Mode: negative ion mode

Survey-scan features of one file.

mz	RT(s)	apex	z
675.995	92	2.5e2	1
669.994	92	1.3e2	-
404.948	92	1.3e2	-
687.983	92	7.7e1	-
754.953	92	7.0e1	-
682.986	92	7.0e1	-
1127.055	92	6.0e1	-
251.904	92	5.8e1	-
764.030	92	5.0e1	-
437.250	92	3.7e1	-
461.798	92	2.8e1	-
1025.961	92	2.8e1	-
926.002	93	2.7e2	1
672.996	93	1.9e2	-
1118.032	93	1.7e2	1
674.996	93	1.5e2	-
1363.053	93	1.3e2	-
755.954	93	1.1e2	-
345.915	93	9.9e1	-
753.947	93	8.9e1	-
752.956	93	6.7e1	-
762.041	93	6.4e1	-
749.956	93	5.9e1	-
751.956	93	5.4e1	-
406.045	93	5.4e1	-
1359.045	93	5.1e1	-
1841.065	93	4.6e1	-
586.929	93	4.1e1	-
761.039	93	3.9e1	-
680.004	93	3.7e1	-
841.997	93	3.1e1	-
437.051	94	2.6e3	-
438.041	94	2.6e3	-
436.545	94	1.6e3	1
436.686	94	1.4e3	-
1366.064	94	8.9e2	1
372.042	94	8.8e2	-
873.093	94	5.3e2	1
436.373	94	4.3e2	1
440.049	94	3.3e2	-
1364.063	94	2.0e2	-
516.004	94	1.8e2	-
373.051	94	1.6e2	-
374.044	94	1.3e2	1
178.019	94	1.0e2	-
437.810	94	9.1e1	-
438.390	94	8.4e1	-
290.987	94	7.4e1	-
388.042	94	7.4e1	-
1026.972	94	6.8e1	-
1805.117	94	6.6e1	1
1023.983	94	6.3e1	-
438.812	94	6.2e1	-
518.000	94	5.8e1	-
897.074	94	5.6e1	-
439.818	94	5.1e1	-
917.020	94	4.0e1	-
274.994	94	3.8e1	-
1001.968	94	3.7e1	-
1361.071	94	3.6e1	1
194.033	94	3.4e1	-
953.052	94	2.8e1	-
439.052	95	5.3e2	-
911.050	95	4.2e2	1
560.923	95	1.1e2	-
895.077	95	9.7e1	-
565.930	95	9.4e1	-
922.016	95	9.2e1	1
559.928	95	8.0e1	-
914.040	95	7.9e1	-
435.356	95	6.3e1	-
997.980	95	4.7e1	1
259.013	95	4.5e1	-
1843.093	95	3.4e1	-
530.963	95	2.6e1	-
929.016	96	2.8e2	1
563.927	96	2.0e2	-
561.922	96	1.4e2	-
562.925	96	1.1e2	-
557.925	96	9.0e1	-
162.895	97	6.7e1	-
607.975	98	2.3e2	1
128.036	99	2.7e1	-
115.005	100	9.3e1	-
286.936	100	5.0e1	-
445.944	100	3.5e1	-
258.896	100	2.9e1	-
452.041	101	4.2e1	-
246.937	102	3.4e1	-
434.028	103	2.4e2	1
250.943	104	3.3e1	-
999.310	106	2.7e2	-
941.263	106	1.2e2	-
763.215	109	6.0e2	-
1000.318	109	1.0e2	-
390.058	109	5.9e1	-
598.103	109	5.1e1	-
180.067	110	6.7e1	-
390.051	110	5.0e1	-
766.226	110	2.7e1	-
513.147	111	1.1e3	1
611.145	111	3.8e2	1
631.181	111	1.8e2	-
667.064	111	7.5e1	-
117.020	111	7.0e1	-
669.073	111	4.4e1	-
639.036	111	4.1e1	-
635.033	111	3.5e1	-
809.254	112	9.5e1	-
638.033	112	5.1e1	-
529.141	113	1.5e2	-
404.072	113	6.6e1	-
779.211	113	6.3e1	-
883.258	114	5.3e2	1
639.065	114	6.6e1	-
751.217	115	2.5e3	1
645.191	115	5.8e2	1
515.164	115	4.6e2	-
130.087	115	9.2e1	-
1073.319	115	5.3e1	-
878.095	115	4.9e1	-
450.052	116	2.6e3	-
764.225	116	1.6e2	-
839.269	116	1.0e2	-
1203.289	116	9.0e1	-
686.189	116	7.7e1	-
160.895	116	4.0e1	-
575.946	117	5.1e1	-
451.064	118	1.3e3	-
452.056	118	1.2e3	1
647.203	118	2.0e2	-
1136.258	118	7.2e1	-
579.944	118	6.1e1	-
576.941	118	5.8e1	-
544.981	118	4.7e1	-
661.185	119	1.1e3	1
941.302	119	1.3e2	-
733.210	119	5.9e1	-
1007.272	119	4.8e1	-
685.186	120	4.0e2	1
130.087	120	1.1e2	-
793.220	120	6.1e1	-
787.066	120	4.5e1	-
568.087	121	1.8e2	-
645.193	123	6.1e2	1
773.077	123	4.1e1	-
698.098	123	2.8e1	-
495.116	124	2.2e3	1
1041.321	126	5.3e2	1
1015.299	126	3.8e1	-
909.274	126	3.2e1	-
777.233	127	8.9e1	1
611.150	127	3.3e1	-
248.942	129	2.8e1	-
813.239	130	4.5e1	-
925.273	131	1.8e2	-
250.945	131	3.2e1	-
793.228	132	1.5e3	1
847.147	132	5.7e1	-
325.109	136	6.7e1	-
246.936	138	3.1e1	-
767.150	141	2.7e1	-
465.076	142	1.0e3	-
482.064	142	1.5e2	-
506.084	142	2.8e1	-
1009.295	145	2.1e2	-
158.893	146	3.3e1	-
160.894	147	6.3e1	-
1158.339	147	3.0e1	-
309.125	148	7.5e1	-
161.895	150	3.6e1	-
479.041	153	1.8e3	1
477.028	153	1.4e3	1
493.028	153	1.5e2	1
461.036	153	1.4e2	-
462.037	153	1.4e2	-
507.043	153	1.1e2	-
511.035	153	1.1e2	-
532.954	153	2.7e1	-
159.894	157	4.6e1	-
767.158	159	3.3e1	1
248.943	160	2.8e1	-
146.899	163	3.3e1	-
595.146	166	3.1e2	1
592.128	166	1.6e2	1
608.122	166	1.0e2	-
480.087	169	3.3e3	-
605.975	169	2.3e2	1
594.150	170	5.1e1	-
162.893	173	7.1e1	-
436.047	173	5.6e1	-
432.098	174	3.1e1	-
248.940	177	2.8e1	-
914.211	178	1.2e2	-
306.083	182	2.6e1	-
899.023	185	5.0e2	-
436.046	185	4.5e2	1
544.930	185	1.9e2	-
546.929	185	1.3e2	-
418.088	186	2.9e2	-
